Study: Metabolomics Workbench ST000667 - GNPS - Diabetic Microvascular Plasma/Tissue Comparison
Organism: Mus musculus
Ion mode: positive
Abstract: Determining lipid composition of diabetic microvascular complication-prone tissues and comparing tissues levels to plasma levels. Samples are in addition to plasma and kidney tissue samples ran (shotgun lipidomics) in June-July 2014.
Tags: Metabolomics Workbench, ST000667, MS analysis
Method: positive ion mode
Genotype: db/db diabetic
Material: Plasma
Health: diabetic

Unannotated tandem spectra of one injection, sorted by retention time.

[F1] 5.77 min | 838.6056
moz = [184.0736, 780.5510, 838.6057]
i = [12, 100, 15]

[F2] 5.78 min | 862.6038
moz = [184.0729, 802.5463, 804.5476, 862.5944]
i = [9, 6, 100, 20]

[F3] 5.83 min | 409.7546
moz = [163.0122, 341.1804, 409.7539]
i = [6, 100, 16]

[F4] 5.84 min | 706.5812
moz = [184.0734, 185.0762, 186.0784, 706.5807]
i = [29, 12, 9, 100]

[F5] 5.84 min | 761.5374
moz = [184.0734, 703.5732, 761.5372]
i = [27, 100, 8]

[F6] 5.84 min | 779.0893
moz = [184.0755, 573.4905, 595.4636, 595.4819, 719.4575, 725.5364, 757.5421, 757.5797, 758.5565, 759.5632]
i = [29, 15, 67, 30, 100, 22, 33, 21, 16, 19]

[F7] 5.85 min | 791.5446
moz = [184.0730, 185.0768, 619.4683, 757.5579, 780.5528, 781.5491, 782.5668, 783.5702, 784.5773, 791.5351]
i = [51, 8, 10, 9, 81, 28, 100, 71, 14, 34]

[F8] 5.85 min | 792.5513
moz = [184.0738, 619.4647, 743.4615, 780.5486, 781.5576, 782.5680, 783.5688, 784.5737, 785.5746, 792.5480]
i = [28, 6, 7, 29, 9, 36, 17, 9, 5, 100]

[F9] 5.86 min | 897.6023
moz = [184.0725, 703.5723, 897.5979]
i = [18, 100, 20]

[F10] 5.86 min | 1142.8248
moz = [184.0735, 666.4821, 703.5707, 725.5592, 726.5410, 726.5696, 780.5441, 780.5755, 802.5387, 1142.8110]
i = [15, 12, 34, 80, 10, 14, 12, 12, 33, 100]

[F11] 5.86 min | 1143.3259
moz = [667.4817, 703.5644, 703.5901, 704.5766, 725.5573, 726.5588, 782.5907, 802.5255, 803.5552, 1143.3318]
i = [27, 42, 22, 14, 100, 41, 19, 39, 29, 84]

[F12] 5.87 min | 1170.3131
moz = [725.5549, 726.5677, 727.5449, 744.5299, 778.5432, 780.5464, 782.5612, 806.5548, 807.5494, 828.5712]
i = [70, 51, 22, 65, 66, 100, 63, 24, 24, 50]

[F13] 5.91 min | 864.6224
moz = [184.0732, 806.5660, 864.6177]
i = [11, 100, 17]

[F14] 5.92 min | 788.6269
moz = [184.0727, 599.5021, 605.5096, 647.5001, 729.4965, 770.6107, 788.6219]
i = [19, 1, 1, 19, 1, 1, 100]

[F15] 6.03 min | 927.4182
moz = [184.0727, 627.5273, 732.5512, 733.5555, 927.4250]
i = [12, 8, 20, 100, 49]

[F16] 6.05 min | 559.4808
moz = [123.1187, 131.1203, 165.0888, 256.2696, 257.2675, 365.1451, 365.2342, 542.4415, 559.4799]
i = [2, 26, 13, 2, 6, 13, 5, 4, 100]

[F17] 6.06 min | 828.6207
moz = [623.4999, 645.4821, 769.4750, 770.5650]
i = [11, 83, 100, 12]

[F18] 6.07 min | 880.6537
moz = [603.5323, 822.5958, 863.5596]
i = [100, 11, 14]

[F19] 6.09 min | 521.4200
moz = [163.0393, 181.0484, 415.3277, 433.3277, 465.3549]
i = [14, 31, 7, 56, 100]

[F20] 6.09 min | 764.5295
moz = [184.0730, 339.2906, 623.5001]
i = [70, 11, 100]

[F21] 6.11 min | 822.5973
moz = [184.0731, 764.5537, 822.5961]
i = [17, 14, 100]

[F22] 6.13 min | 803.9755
moz = [184.0740, 185.0778, 782.5684, 783.5721, 784.5764]
i = [69, 4, 91, 100, 12]

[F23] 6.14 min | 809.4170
moz = [184.0737, 185.0769, 186.0776, 794.5663, 806.5638]
i = [100, 27, 14, 13, 22]

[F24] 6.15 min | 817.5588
moz = [184.0733, 645.4834, 758.5653, 759.5700, 769.4749, 806.5642, 808.5760, 809.5770]
i = [22, 4, 10, 100, 5, 32, 4, 4]

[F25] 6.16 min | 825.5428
moz = [184.0734, 478.3260, 550.3240, 697.4285, 767.5752, 782.5770, 783.5646, 806.5508, 808.5675, 825.5389]
i = [22, 11, 11, 7, 65, 9, 24, 6, 5, 100]

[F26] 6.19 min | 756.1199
moz = [184.0730, 185.0734, 566.5131, 566.5305, 567.5291, 696.4796]
i = [100, 6, 18, 29, 9, 8]

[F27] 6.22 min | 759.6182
moz = [86.0976, 124.9997, 184.0725, 184.8498, 184.9613, 185.0747, 497.3405, 757.1328]
i = [5, 11, 100, 5, 7, 38, 5, 21]

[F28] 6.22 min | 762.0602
moz = [184.0728, 185.0756, 186.0772, 187.0791, 759.5645]
i = [100, 39, 28, 4, 7]

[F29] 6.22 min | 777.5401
moz = [478.3242, 502.3281, 575.4944, 575.5203, 649.4163, 664.2550, 737.4239, 758.5680, 760.5726, 777.5406]
i = [11, 19, 6, 3, 8, 2, 3, 8, 4, 100]

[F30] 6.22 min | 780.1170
moz = [184.0725, 185.0750, 597.4782, 721.4730, 758.5671, 759.5684, 760.5695]
i = [56, 7, 4, 6, 72, 100, 46]

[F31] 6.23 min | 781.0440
moz = [146.9817, 184.0728, 575.4980, 597.4835, 721.4747, 722.4750, 758.5628, 759.5621, 760.5743, 761.5786]
i = [12, 27, 30, 94, 100, 13, 12, 22, 30, 13]

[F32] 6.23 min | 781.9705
moz = [146.9811, 184.0728, 576.5027, 597.4847, 598.4849, 621.4808, 721.4774, 722.4760, 758.5706, 759.5682]
i = [7, 100, 11, 10, 39, 6, 6, 52, 28, 9]

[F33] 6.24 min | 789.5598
moz = [478.3365, 502.3284, 526.3258, 575.5034, 603.5391, 604.5460, 661.4225, 664.2596, 782.5742, 783.5648]
i = [100, 67, 52, 20, 49, 57, 55, 18, 23, 23]

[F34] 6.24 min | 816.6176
moz = [184.0726, 758.5657, 816.6199]
i = [15, 100, 14]

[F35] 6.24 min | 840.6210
moz = [184.0728, 782.5656, 840.6221]
i = [15, 100, 14]

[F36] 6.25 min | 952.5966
moz = [184.0729, 758.5668, 952.5922]
i = [10, 100, 24]

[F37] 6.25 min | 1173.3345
moz = [758.5652, 780.5437, 781.5452, 782.5670, 783.5689, 804.5410, 805.5533, 808.5828, 830.5599, 1173.3312]
i = [100, 98, 22, 49, 24, 40, 35, 32, 67, 61]

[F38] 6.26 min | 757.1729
moz = [184.0732, 185.0762, 755.5596]
i = [100, 5, 5]

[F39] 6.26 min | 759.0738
moz = [86.0978, 125.0000, 184.0731, 184.9617, 185.0704, 496.3380, 756.1340]
i = [6, 14, 100, 6, 5, 5, 9]

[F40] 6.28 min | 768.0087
moz = [184.0730, 758.5658, 759.5690, 760.5721]
i = [30, 90, 100, 27]

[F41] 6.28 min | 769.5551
moz = [184.0725, 597.4824, 721.4760, 758.5677, 759.5668, 760.5718, 761.5768]
i = [24, 13, 17, 100, 7, 9, 7]

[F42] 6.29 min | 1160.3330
moz = [184.0736, 721.4692, 722.4711, 758.5635, 759.5741, 780.5482, 781.5484, 782.5576, 804.5417, 1160.3324]
i = [6, 7, 5, 52, 9, 100, 41, 28, 31, 72]

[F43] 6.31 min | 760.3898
moz = [184.0736, 185.0764, 186.0776]
i = [100, 25, 8]

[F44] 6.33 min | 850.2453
moz = [184.0740, 341.0122, 355.0708, 371.0996, 429.0866, 445.1180, 784.5918, 792.5848, 815.2108, 850.2515]
i = [12, 11, 38, 30, 18, 16, 18, 17, 20, 100]

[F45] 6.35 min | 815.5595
moz = [184.0733, 502.3231, 504.3486, 625.5166, 630.5468, 674.4240, 756.4943, 784.5812, 808.5880, 815.5588]
i = [10, 4, 8, 3, 4, 5, 4, 4, 16, 100]

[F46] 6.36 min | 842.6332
moz = [184.0737, 784.5828, 842.6345]
i = [11, 100, 14]

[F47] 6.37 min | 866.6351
moz = [184.0735, 808.5845, 866.6328]
i = [11, 100, 19]

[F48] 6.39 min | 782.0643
moz = [184.0735, 185.0775, 576.4910, 579.5341, 597.4697, 598.4855, 722.4763, 758.5875, 759.5914, 760.5743]
i = [100, 8, 7, 10, 14, 56, 37, 8, 11, 9]

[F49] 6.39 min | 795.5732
moz = [184.0739, 623.4946, 747.4920, 784.5847, 785.5925, 786.5902, 795.5757]
i = [18, 12, 13, 100, 8, 4, 25]

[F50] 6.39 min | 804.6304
moz = [184.0740, 621.4776, 649.5074, 745.4811, 746.5660]
i = [23, 7, 4, 6, 100]

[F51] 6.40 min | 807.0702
moz = [146.9811, 184.0727, 601.5170, 623.4982, 624.5001, 747.4886, 748.4974, 807.0615]
i = [11, 15, 20, 96, 7, 100, 10, 11]

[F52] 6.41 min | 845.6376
moz = [184.0739, 786.5908, 787.5881, 845.6416]
i = [9, 19, 100, 19]

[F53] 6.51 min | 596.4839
moz = [207.1032, 225.1124, 291.1593, 309.1663, 463.3820, 561.4379, 561.4636, 579.4511, 579.4739, 596.4899]
i = [32, 31, 12, 54, 5, 10, 13, 30, 26, 100]

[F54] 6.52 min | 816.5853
moz = [184.0737, 675.5363, 756.5480, 758.5638, 810.5980, 816.5807]
i = [20, 4, 12, 55, 4, 100]

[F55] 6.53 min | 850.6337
moz = [184.0729, 790.4910, 792.5834, 850.6359]
i = [11, 11, 100, 20]

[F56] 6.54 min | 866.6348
moz = [184.0730, 808.5804, 866.6323]
i = [11, 100, 18]

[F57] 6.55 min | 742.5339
moz = [184.0733, 601.5152]
i = [36, 100]

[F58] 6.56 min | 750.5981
moz = [184.0733, 364.2603, 365.2650, 366.2617, 385.2720, 386.2757, 387.2804, 510.2765, 609.5176, 750.5913]
i = [24, 13, 18, 11, 18, 35, 26, 3, 32, 100]

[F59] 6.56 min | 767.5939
moz = [184.0734, 185.0777, 339.2907, 573.5332, 581.5401, 582.5447, 625.5091, 626.5198, 708.4863]
i = [100, 15, 5, 14, 5, 9, 9, 98, 4]

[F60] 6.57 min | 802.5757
moz = [184.0720, 744.5858, 772.5796, 772.6013, 794.5619]
i = [21, 100, 9, 7, 18]
